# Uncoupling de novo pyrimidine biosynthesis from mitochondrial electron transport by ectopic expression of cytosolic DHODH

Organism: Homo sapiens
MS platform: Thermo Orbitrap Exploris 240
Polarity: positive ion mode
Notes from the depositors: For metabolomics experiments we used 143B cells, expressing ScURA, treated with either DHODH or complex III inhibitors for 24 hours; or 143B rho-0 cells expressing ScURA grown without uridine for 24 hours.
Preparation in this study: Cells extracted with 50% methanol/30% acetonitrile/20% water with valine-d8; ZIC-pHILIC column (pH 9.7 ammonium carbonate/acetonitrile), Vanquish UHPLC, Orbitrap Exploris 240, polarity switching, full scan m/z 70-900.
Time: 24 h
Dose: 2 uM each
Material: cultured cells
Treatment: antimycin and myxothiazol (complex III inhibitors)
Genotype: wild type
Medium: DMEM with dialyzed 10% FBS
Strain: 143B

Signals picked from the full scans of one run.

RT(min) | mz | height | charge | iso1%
1.12 | 674.463 | 6.3e5 | 1 | 40
1.12 | 758.570 | 5.4e5 | 1 | 55
1.12 | 690.458 | 4.1e5 | 1 | 49
1.12 | 492.195 | 4.1e5 | - | -
1.12 | 400.244 | 3.6e5 | - | -
1.12 | 704.578 | 2.9e5 | - | -
1.12 | 610.184 | 2.8e5 | 1 | 55
1.12 | 389.112 | 2.8e5 | - | -
1.12 | 502.183 | 2.7e5 | - | -
1.12 | 766.538 | 2.6e5 | 1 | 57
1.12 | 504.323 | 2.5e5 | - | -
1.12 | 750.543 | 2.3e5 | 1 | 59
1.12 | 456.161 | 2.3e5 | - | -
1.12 | 510.186 | 2.2e5 | - | -
1.12 | 705.591 | 2.0e5 | - | -
1.12 | 468.389 | 2.0e5 | - | -
1.12 | 563.296 | 1.9e5 | 1 | 46
1.12 | 424.363 | 1.8e5 | - | -
1.12 | 442.151 | 1.8e5 | - | -
1.12 | 836.616 | 1.7e5 | - | -
1.12 | 772.585 | 1.3e5 | - | -
1.12 | 796.621 | 1.3e5 | - | -
1.12 | 114.044 | 1.1e5 | - | -
1.12 | 463.131 | 1.1e5 | - | -
1.12 | 644.495 | 1.0e5 | - | -
1.12 | 807.573 | 9.2e4 | - | -
1.12 | 472.226 | 9.1e4 | - | -
1.12 | 413.266 | 8.5e4 | - | -
1.12 | 372.223 | 6.7e4 | - | -
1.12 | 719.541 | 6.7e4 | - | -
1.12 | 742.539 | 6.5e4 | - | -
1.12 | 171.102 | 5.9e4 | - | -
1.13 | 746.606 | 4.8e5 | 1 | 50
1.13 | 810.601 | 4.6e5 | - | -
1.13 | 706.538 | 3.9e5 | 1 | 44
1.13 | 808.585 | 3.3e5 | 1 | 63
1.13 | 784.586 | 2.4e5 | 1 | 62
1.13 | 774.637 | 1.8e5 | - | -
1.13 | 651.443 | 1.7e5 | - | -
1.13 | 512.416 | 1.5e5 | - | -
1.13 | 297.082 | 1.4e5 | - | -
1.13 | 745.593 | 1.1e5 | - | -
1.13 | 740.523 | 9.6e4 | - | -
1.13 | 85.076 | 9.3e4 | - | -
1.13 | 502.317 | 8.5e4 | - | -
1.13 | 240.152 | 7.3e4 | - | -
1.13 | 438.321 | 7.3e4 | - | -
1.15 | 724.528 | 3.8e5 | 1 | 47
1.15 | 752.560 | 3.5e5 | 1 | 66
1.15 | 489.225 | 3.4e5 | 1 | 17
1.15 | 744.554 | 2.8e5 | 1 | 67
1.15 | 226.926 | 2.4e5 | - | -
1.15 | 619.404 | 1.9e5 | - | -
1.15 | 778.574 | 1.5e5 | - | -
1.15 | 834.600 | 1.5e5 | - | -
1.15 | 832.584 | 1.4e5 | 1 | 65
1.15 | 84.510 | 1.4e5 | - | -
1.15 | 780.552 | 1.0e5 | - | -
1.15 | 283.175 | 1.0e5 | - | -
1.15 | 425.136 | 9.2e4 | - | -
1.15 | 548.346 | 9.2e4 | - | -
1.15 | 720.554 | 8.3e4 | - | -
1.15 | 87.400 | 6.4e4 | - | -
1.15 | 728.558 | 6.3e4 | - | -
1.15 | 84.621 | 6.3e4 | - | -
1.17 | 122.051 | 7.7e5 | - | -
1.17 | 441.147 | 5.5e5 | - | -
1.17 | 768.554 | 5.4e5 | 1 | 50
1.17 | 734.570 | 5.0e5 | 1 | 49
1.17 | 359.125 | 4.3e5 | 1 | 20
1.17 | 471.177 | 3.5e5 | - | -
1.17 | 452.337 | 3.3e5 | - | -
1.17 | 487.192 | 3.1e5 | - | -
1.17 | 567.291 | 2.3e5 | - | -
1.17 | 706.453 | 2.2e5 | - | -
1.17 | 122.050 | 2.0e5 | - | -
1.17 | 441.158 | 2.0e5 | - | -
1.17 | 792.554 | 1.9e5 | - | -
1.17 | 814.632 | 1.9e5 | 1 | 67
1.17 | 546.257 | 1.7e5 | - | -
1.17 | 768.590 | 1.6e5 | - | -
1.17 | 746.484 | 1.6e5 | - | -
1.17 | 411.322 | 1.5e5 | - | -
1.17 | 702.543 | 1.5e5 | - | -
1.17 | 706.594 | 1.4e5 | - | -
1.17 | 794.569 | 1.3e5 | - | -
1.17 | 806.569 | 1.2e5 | - | -
1.17 | 612.182 | 1.2e5 | - | -
1.17 | 837.620 | 1.2e5 | - | -
1.17 | 394.352 | 1.1e5 | - | -
1.17 | 493.199 | 1.1e5 | - | -
1.17 | 401.247 | 9.5e4 | - | -
1.17 | 443.165 | 9.3e4 | - | -
1.17 | 756.553 | 8.9e4 | - | -
1.17 | 754.537 | 8.2e4 | - | -
1.17 | 502.373 | 8.1e4 | - | -
1.17 | 466.317 | 6.3e4 | - | -
1.18 | 703.575 | 5.1e5 | - | -
1.18 | 650.439 | 3.9e5 | - | -
1.18 | 746.570 | 3.3e5 | 1 | 66
